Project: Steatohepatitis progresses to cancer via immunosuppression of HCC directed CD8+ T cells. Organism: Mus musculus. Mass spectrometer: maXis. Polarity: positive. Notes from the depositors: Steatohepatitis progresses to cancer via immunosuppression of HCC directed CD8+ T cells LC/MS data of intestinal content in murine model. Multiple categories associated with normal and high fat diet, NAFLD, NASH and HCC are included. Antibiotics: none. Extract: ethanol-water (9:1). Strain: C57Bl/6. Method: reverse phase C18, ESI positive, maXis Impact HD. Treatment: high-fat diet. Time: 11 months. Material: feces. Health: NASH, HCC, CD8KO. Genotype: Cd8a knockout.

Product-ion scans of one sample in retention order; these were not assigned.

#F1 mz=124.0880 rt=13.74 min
strong (>30%): 124.0878
medium (5-30%): 123.0925 124.0396
weak (<5%): 124.1196

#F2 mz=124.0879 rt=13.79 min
strong (>30%): 124.0397 124.0882
weak (<5%): 123.6767 123.9663

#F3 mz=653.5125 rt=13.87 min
strong (>30%): 653.5112
medium (5-30%): 346.2450
weak (<5%): 110.0345 149.1076 179.1084 192.1610 194.0905 208.1444 220.1400 247.1729 260.2078 276.1810 287.1616 289.1808 303.2004 307.2632 330.2459 339.2982 344.2343 347.2526 348.2661 349.2722 519.4347 569.4893 615.5314 616.5377 633.9268 651.4927

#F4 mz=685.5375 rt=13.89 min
strong (>30%): 685.5382
medium (5-30%): 683.5325
weak (<5%): 123.0840 165.0841 179.0262 193.2035 217.1646 232.0903 263.1525 264.2712 283.2796 289.1783 298.2804 308.2641 337.2758 544.4681 545.3906 549.7742 560.5159 597.5391 599.5387 665.5573 667.1893 680.7269 681.6487 682.4692 682.5474 683.4177

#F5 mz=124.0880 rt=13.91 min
strong (>30%): 124.0872
medium (5-30%): 123.0920 124.0400
weak (<5%): 123.0548 123.9752 124.0219 124.0577

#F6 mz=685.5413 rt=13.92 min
strong (>30%): 685.5327
medium (5-30%): 682.5626 683.5201
weak (<5%): 101.0727 254.2845 291.2293 355.2682 361.2845 387.3579 406.3548 485.4202 522.6109 597.5192 642.4286 643.4415 643.5380 653.4932 654.5597 666.5385 671.5930 675.4113 682.1077 682.6253 683.1878

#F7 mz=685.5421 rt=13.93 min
strong (>30%): 685.5363
medium (5-30%): 682.4913 683.5469
weak (<5%): 83.0849 101.0506 118.0907 124.0864 153.0694 155.0769 164.1102 166.1249 177.1676 182.0506 205.1526 207.1285 243.2299 267.1892 318.2457 337.2726 358.9221 430.3091 551.3471 572.5206 582.4628 618.6055 682.5717 682.6147 683.6184

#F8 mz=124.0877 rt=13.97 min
strong (>30%): 124.0877
weak (<5%): 83.0598

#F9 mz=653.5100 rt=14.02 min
strong (>30%): 653.5118
weak (<5%): 110.0326 179.1027 189.1273 194.1320 203.1464 233.1543 236.1381 247.1698 259.2035 275.1693 282.2890 289.1826 303.2021 330.2545 346.2480 347.2526 418.3700 650.4318 651.4493 651.4981

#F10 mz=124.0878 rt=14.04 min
strong (>30%): 124.0881
weak (<5%): 83.0594

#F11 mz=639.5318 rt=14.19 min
strong (>30%): 639.5346
medium (5-30%): 111.1156 423.1265 440.1125 501.4739 636.5243 637.5165
weak (<5%): 95.0851 101.0644 124.0478 190.1705 204.9173 282.2317 301.2893 330.2441 330.2673 331.2617 359.2858 465.4437 499.4035 502.4749 529.5009 545.4824 551.0127 551.5616 619.5378 621.5472 623.5595

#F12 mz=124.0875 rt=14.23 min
strong (>30%): 124.0882
medium (5-30%): 123.0909 124.0429

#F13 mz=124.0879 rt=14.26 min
strong (>30%): 124.0880
weak (<5%): 122.0825

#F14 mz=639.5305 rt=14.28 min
strong (>30%): 639.5293
medium (5-30%): 135.1220 161.1332 213.1500 214.0870 223.1850 231.0294 231.1639 233.2262 258.2024 259.2205 263.2338 280.2605 287.2739 288.2845 310.3252 323.3025 381.3816 501.4590 527.4953 572.5085 589.5347 597.4755 603.5262 621.5392 636.3253 637.5219 637.5572

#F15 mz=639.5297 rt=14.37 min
strong (>30%): 639.5338
medium (5-30%): 101.0713 330.2540 637.5096
weak (<5%): 79.0453 167.1125 176.0800 280.2686 308.2633 324.2806 325.3524 330.2800 333.2773 357.2818 389.3784 417.4240 466.5208 497.4034 501.4823 502.4664 512.3878 573.5265 606.4712 616.5129 621.5590 636.5468 636.6047 636.6527

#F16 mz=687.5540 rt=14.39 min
strong (>30%): 685.5375 687.5541
weak (<5%): 90.0535 99.0819 190.1341 195.0338 228.8135 263.1775 264.2773 273.1764 303.2232 332.2599 350.7214 495.9911 505.3179 525.3427 550.4834 577.5107 608.1340 611.3995 642.7092 643.5446 644.4160 652.5079 683.5656 684.5091 684.5584 685.1562

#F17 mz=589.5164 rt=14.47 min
strong (>30%): 587.5026 589.5177
medium (5-30%): 123.1121 159.1199 263.1583 543.4829 571.5093 586.4790
weak (<5%): 81.0684 136.1192 185.1369 187.1522 191.1855 251.2044 266.2525 267.2292 277.2199 293.2567 335.2895 417.3780 428.4169 437.3701 448.3922 473.4428 544.4619 571.4008 572.5128 573.5341

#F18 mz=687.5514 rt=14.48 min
strong (>30%): 687.5546
medium (5-30%): 683.5563 684.5656 685.5317
weak (<5%): 244.1666 305.8819 306.2038 325.2260 364.9217 384.2692 438.7852 524.8339 595.6089 621.4117 641.5452 668.1225 670.4450 679.4661 682.3313 684.5054 685.1528 685.4234 685.4790 685.6763

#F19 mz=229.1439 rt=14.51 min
strong (>30%): 229.1447
medium (5-30%): 118.9642 122.0833 146.1163 163.9646 189.1102 227.1309
weak (<5%): 141.9799

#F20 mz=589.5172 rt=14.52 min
strong (>30%): 587.5042 589.5200
medium (5-30%): 109.1094 119.0883 241.1864 263.1637 391.3575 448.3815 571.5099 572.5084 586.4903 586.5282
weak (<5%): 95.0836 163.1546 176.1548 233.2337 335.2976 361.3069 389.3453 419.3975 427.3564 445.3790 446.0937 487.4205 491.4539 492.4305 525.4671 587.4329

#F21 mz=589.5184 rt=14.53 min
strong (>30%): 587.5002 589.5215
medium (5-30%): 263.1633 307.2626 445.4086 459.4170 487.4104 492.4507 543.4685 545.4977 571.5098 572.5396 586.5027 587.4403
weak (<5%): 123.0827 159.0830 159.1273 177.1248 194.1697 309.2879 343.1709 355.3392 385.3632 488.4244 527.4887 544.5194 578.0753 587.2784

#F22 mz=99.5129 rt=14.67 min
strong (>30%): 88.0025 97.0094 98.0068
medium (5-30%): 87.9088 89.0019

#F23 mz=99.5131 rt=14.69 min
strong (>30%): 88.0050 97.0106
medium (5-30%): 87.0039 98.0061
weak (<5%): 83.9982 87.9665 90.9414 93.0043 94.9414

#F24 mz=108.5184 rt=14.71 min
strong (>30%): 87.0041 96.0105 98.0142
medium (5-30%): 74.9974 78.0022 85.0047 86.0056 97.0122 100.0192 105.0132
weak (<5%): 97.9498 98.9390

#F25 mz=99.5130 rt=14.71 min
strong (>30%): 88.0034 96.0108 97.0106
medium (5-30%): 79.9924 87.0041 89.0062 98.0064

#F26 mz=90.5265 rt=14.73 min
strong (>30%): 79.0205 87.0037 88.0057 88.0247
medium (5-30%): 77.9999 78.9993 82.9971 87.0637 89.0021

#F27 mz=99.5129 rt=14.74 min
strong (>30%): 87.0054 88.0047 96.0111 97.0111 98.0095
medium (5-30%): 78.9971 79.0172 79.9961 86.9593 88.0232 89.0058 97.0285

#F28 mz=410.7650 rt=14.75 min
strong (>30%): 343.1954 361.2062 410.7640
medium (5-30%): 86.0968 124.9993 163.0171 184.0755 313.2059 331.2182 337.2041 339.2220 340.2220 344.2008 357.2302 362.2119 362.2632 371.2669 371.7665 372.7816 380.2709
weak (<5%): 162.9489 319.1977 341.2378 345.2037 358.2342 359.2533 362.7615 392.7837

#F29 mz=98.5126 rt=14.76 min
strong (>30%): 87.0040 96.0082 97.0093
medium (5-30%): 74.9529 86.0064 88.0044 88.9506 90.9476 95.0200 96.0536

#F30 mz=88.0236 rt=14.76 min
strong (>30%): 76.0100 77.0005 77.9978 82.9976 86.0067

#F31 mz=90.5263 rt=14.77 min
strong (>30%): 87.0049
medium (5-30%): 79.0182 88.0017 88.0229
weak (<5%): 77.9964 82.0675 83.9969

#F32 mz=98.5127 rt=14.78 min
strong (>30%): 87.0047 96.0096
medium (5-30%): 77.0041 77.9996 79.9974 85.9461 86.0072 86.0219 88.0212 92.9459
weak (<5%): 78.0991 90.9481

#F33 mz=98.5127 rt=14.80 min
strong (>30%): 87.0051 96.0105
medium (5-30%): 77.9988 86.0066 90.9497 97.0084
weak (<5%): 79.9932 81.9335 87.0967 88.0039 90.9888 96.0457 96.9938

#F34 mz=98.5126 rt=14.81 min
strong (>30%): 87.0043 96.0097
medium (5-30%): 77.9988 86.0065 90.9467 95.0109 97.0103
weak (<5%): 79.0146

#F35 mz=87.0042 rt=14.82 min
strong (>30%): 75.0085 84.0171 87.0058
medium (5-30%): 84.9795

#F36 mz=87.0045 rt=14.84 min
strong (>30%): 84.0144 87.0044
medium (5-30%): 75.0095 77.0021 78.0000 82.9791

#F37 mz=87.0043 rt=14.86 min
strong (>30%): 75.0082 81.0176 82.9816 83.9597 84.0152 87.0050

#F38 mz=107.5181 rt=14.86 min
strong (>30%): 93.0210
medium (5-30%): 82.9815 84.0157 85.0148 86.0066 86.0254 87.0074 89.9507 94.9966 95.0145 95.0315 102.0251 105.0282
weak (<5%): 104.9719

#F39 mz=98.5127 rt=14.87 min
strong (>30%): 87.0045 96.0097
medium (5-30%): 77.9989 88.0061 90.9472 97.0112
weak (<5%): 78.9989 86.0109 86.9307 86.9649 87.1194 88.0231 95.0116

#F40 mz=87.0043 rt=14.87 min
strong (>30%): 75.0089 84.0152

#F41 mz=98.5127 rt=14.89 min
strong (>30%): 87.0045 96.0096
medium (5-30%): 77.9997 90.9479 95.0119 97.0110
weak (<5%): 86.0074 88.0018 89.9626 92.9467

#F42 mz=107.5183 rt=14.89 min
strong (>30%): 86.0070 93.0212
medium (5-30%): 75.0091 84.0166 87.0044 93.0618 95.0124 96.0088 96.1192 102.0261 105.0191 105.0283
weak (<5%): 85.9429 93.1247 104.0169

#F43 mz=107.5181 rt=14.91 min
strong (>30%): 86.0061 93.0213
medium (5-30%): 75.0108 77.0024 84.0150 87.0078 95.0135 96.0116 102.0225 102.1322 105.0314
weak (<5%): 84.0331 92.9555 104.0199

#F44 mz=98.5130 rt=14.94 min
strong (>30%): 87.0045 96.0102
medium (5-30%): 77.9999 86.0063 90.9472
weak (<5%): 77.0044 78.9832 80.0518 82.9980 83.0501 85.0086 88.9509 95.0144 97.0116

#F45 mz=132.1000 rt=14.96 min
strong (>30%): 86.0961 90.9482
medium (5-30%): 78.9941 87.1002 88.9521 97.0101 100.9431 100.9963 106.0140 108.9582 111.0242 112.0286 113.9641 115.9653 119.0445 121.0396
weak (<5%): 85.0876 87.0054 90.0076 96.0111 98.0352 99.0038 109.0256 116.0760 116.9997 121.0109 122.0197 130.0896

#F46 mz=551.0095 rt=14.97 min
strong (>30%): 527.0004 538.5033
medium (5-30%): 95.0098 115.9578 117.9574 133.9716 170.9436 184.9542 227.1319 243.1187 299.9391 312.1932 349.9954 350.8813 394.2702 433.9493 464.2662 468.3539 495.1420 518.7816 526.4938 527.5038 528.0126 537.5078 539.0142 539.5000 540.0056 543.4996

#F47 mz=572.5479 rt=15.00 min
strong (>30%): 526.5134
medium (5-30%): 164.9805 206.9265 247.9342 259.1083 285.2782 293.8716 331.2158 338.9784 340.9767 361.9540 388.1769 389.1029 409.1080 415.8748 427.1367 453.9722 498.6078 527.0125 527.4434 527.5320 528.4926 533.0856 535.5037 539.4976 543.4974 544.4866 554.0350

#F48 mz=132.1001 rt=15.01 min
strong (>30%): 86.0961
medium (5-30%): 78.9960 89.9401 97.0111 99.0189 101.0134 101.9495 102.9460 104.9089 105.0455 106.0631 107.0206 108.9609 110.0137 111.9661 113.9304 113.9689 114.9715 116.9894 121.0282 122.0242 130.0882
